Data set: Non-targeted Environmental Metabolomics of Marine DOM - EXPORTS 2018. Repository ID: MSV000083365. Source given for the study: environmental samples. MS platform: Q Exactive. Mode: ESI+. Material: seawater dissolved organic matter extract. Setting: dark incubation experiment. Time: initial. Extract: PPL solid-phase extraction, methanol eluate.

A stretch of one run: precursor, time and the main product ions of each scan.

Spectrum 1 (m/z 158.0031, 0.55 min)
78.9972/11;
97.0077/40;
106.9920/50;
125.0025/100

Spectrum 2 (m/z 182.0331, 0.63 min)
99.9799/9;
117.9905/100;
136.0011/92;
141.0064/11;
159.0172/11

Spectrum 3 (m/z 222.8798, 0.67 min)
121.0875/7;
164.9207/100

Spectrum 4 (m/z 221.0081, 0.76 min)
82.0140/9;
100.0244/43;
118.0350/14;
174.9375/3;
179.9813/100;
197.9918/97;
202.9973/8;
221.0078/4

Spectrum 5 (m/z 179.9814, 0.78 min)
82.0141/15;
85.0283/3;
100.0245/100;
118.0350/36;
119.0720/9;
120.8784/10;
121.0875/4;
152.0702/4;
156.9650/3;
157.0178/5;
162.0911/5;
174.9757/5;
179.9812/49

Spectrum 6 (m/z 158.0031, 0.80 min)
78.9972/11;
84.9599/8;
97.0077/45;
106.9920/53;
125.0026/100

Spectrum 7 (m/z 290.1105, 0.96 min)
91.1133/5;
139.0720/50;
140.0753/100;
141.0611/7;
141.0786/40;
171.0702/11;
225.1731/3;
290.1104/59

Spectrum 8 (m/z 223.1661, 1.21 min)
75.0911/66;
76.0945/35;
119.0808/45;
120.0841/100;
121.0875/44;
161.1074/4;
205.0609/9;
205.0973/13;
223.1673/18

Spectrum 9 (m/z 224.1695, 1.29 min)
75.0911/64;
76.0945/64;
120.0842/100;
121.0875/100;
152.0707/13;
178.0860/5;
180.0657/16;
206.0811/12;
206.1163/5

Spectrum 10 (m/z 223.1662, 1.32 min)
75.0911/73;
76.0945/38;
119.0807/47;
120.0841/100;
121.0875/45;
151.0865/4;
161.0712/3;
163.0866/5;
177.1028/11;
179.0814/10;
187.0507/3;
205.0612/9;
205.0972/36;
206.0801/5;
223.1667/12

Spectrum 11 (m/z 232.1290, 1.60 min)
139.0954/18;
140.0712/9;
167.1097/10;
168.0937/36;
185.1202/100;
215.1025/3;
232.1314/51

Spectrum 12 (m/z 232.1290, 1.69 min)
139.0953/16;
140.0710/9;
167.0904/6;
167.1096/10;
168.0936/36;
185.1202/100;
214.0994/6;
232.1312/51

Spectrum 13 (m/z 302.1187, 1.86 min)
91.1132/10;
123.0910/6;
124.0941/9;
125.0977/6;
137.0653/13;
138.0686/58;
139.0719/100;
140.0753/51;
141.0787/6;
150.1414/9;
181.1539/3;
203.0829/6;
267.0823/3

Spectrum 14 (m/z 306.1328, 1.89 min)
141.0786/100;
306.1339/30

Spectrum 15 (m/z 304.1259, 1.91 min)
139.0720/50;
140.0753/100;
141.0786/40;
304.1256/44

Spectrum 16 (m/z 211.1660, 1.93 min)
90.1099/59;
91.1133/47;
137.1188/100;
138.1221/51;
152.0706/12;
164.1572/21;
165.0544/3;
166.0862/3;
179.0813/3;
193.0968/11;
211.1671/5

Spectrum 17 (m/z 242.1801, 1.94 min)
76.0670/38;
77.0704/100;
88.0386/10;
89.0419/19;
90.1099/14;
91.1132/14;
122.0876/11;
123.0908/26;
124.0943/20;
125.0978/5;
137.1187/24;
138.1222/15;
180.1036/5;
182.1176/6;
195.1710/21;
196.0965/3;
196.1316/3;
224.0914/5;
224.1294/4;
224.1680/10;
242.1774/72

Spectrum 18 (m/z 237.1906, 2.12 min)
87.0999/20;
88.1032/79;
89.1065/100;
90.1099/42;
91.1132/7;
201.0663/3;
219.0775/9;
219.1120/11;
220.0973/3;
237.1908/13

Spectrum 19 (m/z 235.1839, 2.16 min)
86.0965/20;
87.0999/72;
88.1032/100;
89.1066/58;
90.1099/13;
117.0743/3;
118.0774/12;
119.0806/16;
120.0838/7;
146.0603/4;
217.0977/14;
217.1327/3;
235.1820/14

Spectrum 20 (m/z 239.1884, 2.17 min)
88.1032/11;
89.1066/51;
90.1099/100;
91.1133/68;
120.0841/60;
121.0874/72;
165.1025/4;
203.1184/3;
221.0933/6;
221.1285/7;
239.1895/17

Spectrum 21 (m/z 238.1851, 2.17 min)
87.0999/5;
88.1032/39;
89.1066/98;
90.1099/100;
91.1132/34;
119.0807/24;
120.0841/65;
121.0874/35;
192.1015/3;
220.0970/11;
238.1817/27

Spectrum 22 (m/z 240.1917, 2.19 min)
89.1066/20;
90.1099/56;
91.1132/95;
121.0874/100;
240.1944/18

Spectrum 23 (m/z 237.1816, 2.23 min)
87.0999/8;
88.1032/45;
89.1066/94;
90.1099/86;
91.1132/26;
118.0773/21;
119.0807/82;
120.0841/100;
121.0874/37;
191.1191/4;
193.0971/4;
201.1024/4;
219.0788/8;
219.1131/20;
237.1822/23

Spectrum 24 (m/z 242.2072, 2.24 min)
88.0386/6;
89.0419/10;
91.1133/100;
96.0808/13;
103.0576/9;
110.0600/3;
123.0916/4;
180.1037/4;
182.0811/3;
182.1176/4;
192.1384/7;
196.1329/5;
210.1491/6;
224.0921/6;
224.1287/4;
224.1647/85

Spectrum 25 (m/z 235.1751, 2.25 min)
86.0964/4;
87.0999/26;
88.1032/73;
89.1066/74;
90.1099/33;
91.1133/9;
116.0706/8;
117.0741/24;
118.0773/79;
119.0807/100;
120.0841/47;
121.0874/11;
146.0601/10;
189.1034/4;
191.1187/4;
207.0305/4;
217.0979/17;
217.1327/6;
235.1754/41

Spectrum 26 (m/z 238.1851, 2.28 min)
89.1066/23;
90.1099/65;
91.1132/34;
119.0807/37;
120.0841/100;
121.0874/53;
220.0966/4;
238.1840/40

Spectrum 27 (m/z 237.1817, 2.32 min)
88.1032/13;
89.1066/55;
90.1099/69;
91.1133/23;
118.0773/22;
119.0807/83;
120.0841/100;
121.0874/34;
177.1027/6;
193.0970/3;
219.0799/4;
219.1130/17;
237.1816/43

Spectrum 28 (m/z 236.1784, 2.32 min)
87.0999/5;
88.1032/34;
89.1066/68;
90.1099/51;
91.1133/13;
117.0741/10;
118.0774/49;
119.0808/100;
120.0841/71;
121.0875/21;
172.1117/7;
190.0850/3;
190.1223/4;
200.1071/20;
218.0836/7;
218.1177/28;
218.1520/7;
236.1808/14

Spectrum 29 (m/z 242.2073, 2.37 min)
76.0944/99;
91.1132/100;
123.1030/3;
138.1219/9;
195.1983/6;
224.1644/7;
242.2071/13

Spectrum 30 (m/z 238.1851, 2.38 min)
75.0911/36;
76.0945/14;
87.0999/4;
88.1032/31;
89.1066/84;
90.1099/100;
91.1132/39;
119.0807/31;
120.0841/85;
121.0874/45;
136.1155/3;
191.1852/5;
192.1884/3;
220.0967/4;
238.1820/29
